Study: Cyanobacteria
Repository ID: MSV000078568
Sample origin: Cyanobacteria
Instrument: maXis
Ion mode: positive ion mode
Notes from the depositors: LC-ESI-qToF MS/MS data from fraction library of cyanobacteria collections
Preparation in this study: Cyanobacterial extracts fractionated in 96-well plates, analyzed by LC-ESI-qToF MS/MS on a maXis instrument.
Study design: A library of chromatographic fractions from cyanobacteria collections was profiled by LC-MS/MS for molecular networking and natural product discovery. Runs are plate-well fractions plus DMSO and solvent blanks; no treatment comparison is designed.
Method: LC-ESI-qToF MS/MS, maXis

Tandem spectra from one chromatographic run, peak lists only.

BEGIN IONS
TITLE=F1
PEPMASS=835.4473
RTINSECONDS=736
158.966 170
162.070 68
171.062 81
173.079 999
174.085 84
176.142 106
226.952 529
265.963 83
270.910 66
362.923 111
430.914 93
566.891 161
634.874 102
685.433 150
702.861 142
770.850 95
771.476 84
833.596 95
END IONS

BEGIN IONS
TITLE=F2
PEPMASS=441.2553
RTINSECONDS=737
116.055 299
129.989 265
202.074 285
217.101 374
249.096 279
285.034 285
315.155 319
325.077 279
336.312 326
371.166 285
399.264 367
399.691 299
401.718 292
438.238 999
438.339 258
438.483 353
439.160 340
439.502 360
END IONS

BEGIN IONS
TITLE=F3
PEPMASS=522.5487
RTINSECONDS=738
158.964 210
243.109 223
254.291 223
269.957 223
270.311 999
271.893 210
282.311 228
310.847 237
327.187 255
455.310 237
467.268 219
504.316 210
506.545 242
519.455 415
519.497 210
520.308 228
520.343 347
520.579 643
END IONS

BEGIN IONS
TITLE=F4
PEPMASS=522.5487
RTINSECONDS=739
185.915 339
232.976 297
254.286 333
254.318 327
270.313 999
271.316 392
298.349 273
330.839 386
331.125 273
348.864 303
451.493 309
464.506 493
478.288 273
481.509 285
519.320 422
519.822 506
520.349 315
520.577 535
END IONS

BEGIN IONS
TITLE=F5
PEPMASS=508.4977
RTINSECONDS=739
132.994 234
171.065 212
240.269 203
256.263 999
284.294 701
284.927 195
303.145 281
306.902 389
326.343 195
373.155 195
430.922 234
438.252 199
441.294 316
442.300 246
463.266 251
493.538 311
505.338 221
506.538 359
END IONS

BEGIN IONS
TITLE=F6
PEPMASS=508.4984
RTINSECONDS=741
226.949 297
243.944 280
244.138 204
256.263 788
257.273 336
282.310 224
284.294 999
285.296 287
437.243 445
439.148 227
441.298 346
469.318 224
471.110 300
499.396 231
505.515 277
505.546 211
506.562 340
506.784 224
END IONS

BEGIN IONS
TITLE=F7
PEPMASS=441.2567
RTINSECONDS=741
171.022 278
176.073 330
217.110 278
217.920 428
239.059 285
272.081 391
275.107 323
292.236 413
353.238 285
371.168 285
372.180 315
377.269 323
399.231 308
402.270 278
438.239 661
438.503 315
439.242 278
441.258 999
END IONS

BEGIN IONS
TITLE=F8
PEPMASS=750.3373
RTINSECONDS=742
158.969 80
226.950 97
256.972 30
362.923 41
430.920 34
469.935 31
515.886 38
683.436 62
693.363 43
695.357 39
709.379 999
710.384 497
711.380 685
712.380 272
746.850 114
747.432 55
747.568 47
747.849 97
END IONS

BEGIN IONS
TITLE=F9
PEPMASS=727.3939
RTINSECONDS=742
226.948 128
227.142 59
256.181 55
265.965 79
276.129 60
281.963 78
349.188 69
369.005 75
395.075 70
432.378 58
439.219 64
494.596 62
554.908 57
605.976 64
685.432 999
686.435 802
687.437 167
703.440 69
END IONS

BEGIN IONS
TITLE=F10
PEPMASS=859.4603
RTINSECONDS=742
158.962 290
200.948 195
226.950 999
243.938 203
324.909 253
362.922 394
379.913 203
393.072 203
430.907 236
441.293 402
442.306 286
494.563 352
549.036 195
566.916 224
584.379 207
651.867 460
857.200 199
857.783 257
END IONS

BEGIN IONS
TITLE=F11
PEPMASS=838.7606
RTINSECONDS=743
158.965 154
226.952 999
227.952 98
265.968 77
291.202 73
294.939 92
346.174 80
362.925 234
430.910 160
431.905 73
498.900 154
566.885 244
634.871 138
701.002 76
702.858 513
703.851 92
770.848 77
771.495 73
END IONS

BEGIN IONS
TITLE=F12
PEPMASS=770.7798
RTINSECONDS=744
108.082 170
149.100 83
226.950 999
228.960 71
265.964 149
294.939 163
320.868 78
333.966 83
362.923 409
413.291 75
430.907 168
467.543 78
498.900 219
566.893 288
606.479 77
634.873 398
701.387 74
702.864 92
END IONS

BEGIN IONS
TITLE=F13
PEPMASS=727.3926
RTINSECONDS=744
107.969 86
158.963 121
167.078 84
226.950 155
232.985 93
252.876 151
341.062 97
342.828 97
363.137 86
419.242 91
423.118 95
442.310 88
685.432 999
686.436 614
687.438 216
692.944 100
723.138 91
725.390 111
END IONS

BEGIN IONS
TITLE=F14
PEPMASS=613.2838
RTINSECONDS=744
108.086 779
123.089 597
255.232 584
270.971 597
283.335 830
311.317 740
406.952 999
444.539 765
463.280 740
527.829 649
530.278 623
562.356 688
564.610 597
566.336 597
577.366 610
611.183 623
611.406 727
611.507 701
END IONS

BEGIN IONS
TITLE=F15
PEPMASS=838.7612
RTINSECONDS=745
148.117 98
158.961 169
200.948 104
226.952 999
226.992 104
294.940 106
298.132 106
362.924 289
430.908 333
498.894 402
566.887 441
567.892 146
634.878 119
702.869 341
770.850 181
771.486 171
783.620 106
826.771 112
END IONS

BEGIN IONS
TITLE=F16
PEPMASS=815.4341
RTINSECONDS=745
130.987 252
150.127 999
151.132 454
158.163 238
158.962 396
175.954 211
189.114 265
226.950 338
270.972 283
294.939 265
365.116 238
448.294 216
450.884 216
611.031 243
684.823 216
698.471 220
702.885 211
813.737 247
END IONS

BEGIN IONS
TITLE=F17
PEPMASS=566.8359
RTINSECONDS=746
120.990 106
158.964 266
158.997 110
226.952 999
227.958 108
228.956 225
265.960 129
282.321 214
294.939 289
305.301 110
362.927 780
363.922 154
363.956 148
430.911 579
498.905 108
510.558 129
563.382 137
565.334 139
END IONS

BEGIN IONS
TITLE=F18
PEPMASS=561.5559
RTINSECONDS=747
112.875 253
135.003 269
158.967 281
174.939 292
203.909 258
226.953 539
270.977 253
282.317 758
284.897 247
330.837 398
359.132 281
419.304 297
430.923 253
473.834 253
520.582 247
559.306 325
559.367 303
559.518 999
END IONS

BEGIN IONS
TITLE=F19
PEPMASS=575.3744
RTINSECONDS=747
174.947 643
208.105 505
226.952 999
265.180 620
291.196 517
304.978 551
351.179 781
368.378 574
369.888 517
371.168 723
447.917 528
463.306 770
507.221 482
511.285 677
520.596 494
565.283 494
572.606 482
573.430 723
END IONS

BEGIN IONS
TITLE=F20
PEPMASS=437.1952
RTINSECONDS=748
175.959 462
232.991 333
233.915 361
261.164 379
263.946 407
299.164 481
354.888 342
363.274 324
367.031 361
371.158 786
372.161 388
389.368 351
391.279 351
421.033 361
434.284 999
435.185 472
435.274 388
435.288 314
END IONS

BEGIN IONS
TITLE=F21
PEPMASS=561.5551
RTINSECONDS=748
158.968 189
174.101 223
220.943 189
226.955 210
282.317 296
286.939 219
288.920 189
300.225 244
331.854 201
355.905 193
356.916 197
494.233 219
512.843 189
515.316 304
529.321 214
556.277 189
559.515 999
559.883 261
END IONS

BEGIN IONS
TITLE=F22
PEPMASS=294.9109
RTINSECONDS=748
129.006 82
155.033 70
158.964 999
160.132 162
161.142 78
188.100 104
226.953 311
252.054 84
252.879 82
293.174 53
293.242 327
END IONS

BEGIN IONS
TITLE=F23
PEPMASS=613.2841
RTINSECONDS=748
111.074 685
150.129 842
171.066 699
226.949 999
283.258 742
284.259 742
288.921 713
292.171 727
294.934 699
314.905 856
459.899 727
464.906 771
477.327 671
481.269 984
577.870 713
610.308 699
611.330 742
611.425 771
END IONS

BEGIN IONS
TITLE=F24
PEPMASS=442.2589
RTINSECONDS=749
141.855 612
158.965 999
173.078 645
220.941 838
226.952 677
243.113 709
275.114 661
288.925 693
289.927 725
312.294 693
314.845 693
357.152 790
375.157 677
376.249 628
396.369 709
439.272 854
439.494 677
440.179 854
END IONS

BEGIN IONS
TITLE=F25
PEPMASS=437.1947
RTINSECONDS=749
107.963 415
119.893 445
144.101 435
226.947 445
242.930 485
246.885 376
252.880 386
299.981 396
362.939 613
371.158 999
374.287 524
399.115 514
403.244 415
407.254 475
434.138 366
434.275 712
435.233 920
435.289 623
END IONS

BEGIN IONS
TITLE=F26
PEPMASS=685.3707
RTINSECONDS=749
134.116 71
136.959 83
158.965 127
170.941 91
209.042 115
226.952 280
243.127 80
283.948 86
325.089 91
430.919 124
457.339 85
467.540 77
528.942 80
553.335 73
619.405 76
649.589 76
683.433 999
683.560 106
END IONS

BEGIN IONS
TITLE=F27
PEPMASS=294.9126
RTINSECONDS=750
142.121 84
149.022 75
156.996 67
158.964 999
159.975 73
160.131 342
163.024 80
175.018 80
214.917 78
226.952 679
228.951 73
231.003 84
235.125 67
248.965 78
273.053 86
284.226 95
293.165 67
293.241 149
END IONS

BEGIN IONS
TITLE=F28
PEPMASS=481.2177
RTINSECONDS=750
122.086 64
163.920 57
176.017 46
190.044 43
226.932 76
250.911 46
283.154 58
315.816 45
351.778 47
378.138 53
441.256 275
441.304 67
442.261 71
478.478 85
479.165 48
479.220 74
479.488 44
481.217 999
END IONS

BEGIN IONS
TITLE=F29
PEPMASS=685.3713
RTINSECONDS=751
226.928 297
242.907 113
265.932 78
277.050 77
328.126 75
329.212 83
338.116 69
344.989 83
362.893 71
394.872 75
412.170 75
430.874 122
515.846 69
527.256 86
532.799 71
615.276 77
683.370 999
685.369 707
END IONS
